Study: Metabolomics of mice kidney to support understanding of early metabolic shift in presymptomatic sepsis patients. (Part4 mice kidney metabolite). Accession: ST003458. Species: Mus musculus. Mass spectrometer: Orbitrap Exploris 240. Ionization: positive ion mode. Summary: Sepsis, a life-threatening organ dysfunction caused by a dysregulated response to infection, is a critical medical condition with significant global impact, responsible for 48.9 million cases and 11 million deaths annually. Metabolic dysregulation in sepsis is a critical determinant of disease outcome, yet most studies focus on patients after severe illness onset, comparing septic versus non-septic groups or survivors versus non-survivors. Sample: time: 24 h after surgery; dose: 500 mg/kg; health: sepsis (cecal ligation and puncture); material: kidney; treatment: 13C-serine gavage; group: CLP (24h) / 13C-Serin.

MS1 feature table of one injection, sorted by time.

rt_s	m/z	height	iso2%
331	156.104	8.3e5	-
331	347.266	6.8e5	-
331	137.087	6.8e5	-
331	126.118	6.7e5	-
331	573.306	6.6e5	-
331	746.436	6.3e5	-
331	416.227	5.9e5	-
331	231.134	5.5e5	-
331	596.296	4.5e5	-
331	643.275	4.0e5	-
331	175.134	3.9e5	-
331	558.341	3.3e5	-
331	387.272	2.6e5	-
331	824.348	2.1e5	-
331	812.353	1.9e5	-
331	357.213	1.8e5	-
331	563.006	1.8e5	-
331	113.087	1.6e5	-
331	258.089	1.4e5	-
332	232.154	1.4e6	-
332	360.214	1.2e6	-
332	104.053	5.2e5	-
332	276.155	4.8e5	-
332	182.092	4.3e5	-
332	521.252	3.9e5	-
332	243.097	3.6e5	-
332	187.108	2.8e5	-
332	298.137	2.4e5	-
332	390.188	2.3e5	-
332	567.878	2.1e5	-
332	409.208	2.0e5	-
332	172.124	1.9e5	-
332	502.263	1.9e5	-
332	195.112	1.8e5	-
332	385.210	1.6e5	-
333	302.160	6.0e5	-
333	290.171	2.1e5	-
333	227.139	1.2e6	-
333	307.708	1.1e6	-
333	251.106	6.2e5	-
333	215.139	5.7e5	-
333	209.102	4.4e5	-
333	389.253	4.0e5	-
333	171.113	3.6e5	-
333	393.169	3.3e5	-
333	474.303	2.6e5	-
333	134.081	2.4e5	-
333	403.230	2.0e5	-
333	393.135	1.8e5	-
333	261.164	1.5e5	-
334	149.060	1.3e6	-
334	266.011	9.2e5	-
334	131.049	9.2e5	-
334	434.240	7.3e5	-
334	375.224	7.2e5	-
334	487.257	6.9e5	-
334	331.234	6.0e5	-
334	385.085	5.4e5	-
334	421.256	4.6e5	-
334	103.054	4.0e5	-
334	347.193	3.4e5	-
334	418.266	3.4e5	-
334	317.182	3.0e5	-
334	100.076	2.5e5	-
334	208.133	2.1e5	-
334	445.277	2.1e5	-
334	389.239	2.0e5	-
334	407.209	1.9e5	-
334	369.175	1.7e5	-
334	498.247	1.7e5	-
334	331.198	1.7e5	-
334	107.049	1.5e5	-
335	584.288	4.0e5	-
335	349.154	3.3e5	-
335	246.145	3.1e5	-
335	604.332	3.0e5	-
335	502.324	2.1e5	-
335	247.111	1.9e5	-
335	304.187	1.6e5	-
335	184.170	1.5e5	-
335	384.772	4.4e5	-
335	418.753	4.2e5	-
335	361.245	2.5e5	-
335	150.058	2.3e5	-
335	271.109	2.2e5	-
335	373.257	2.0e5	-
335	185.128	1.4e5	-
335	342.232	1.4e5	-
335	361.208	1.4e5	-
336	542.330	8.7e5	-
336	643.391	8.3e5	-
336	608.320	5.5e5	-
336	300.217	4.7e5	-
336	417.246	4.5e5	-
336	429.263	4.5e5	-
336	555.307	4.4e5	-
336	410.192	2.4e5	-
336	329.218	2.1e5	-
336	393.250	1.9e5	-
336	322.681	1.6e5	-
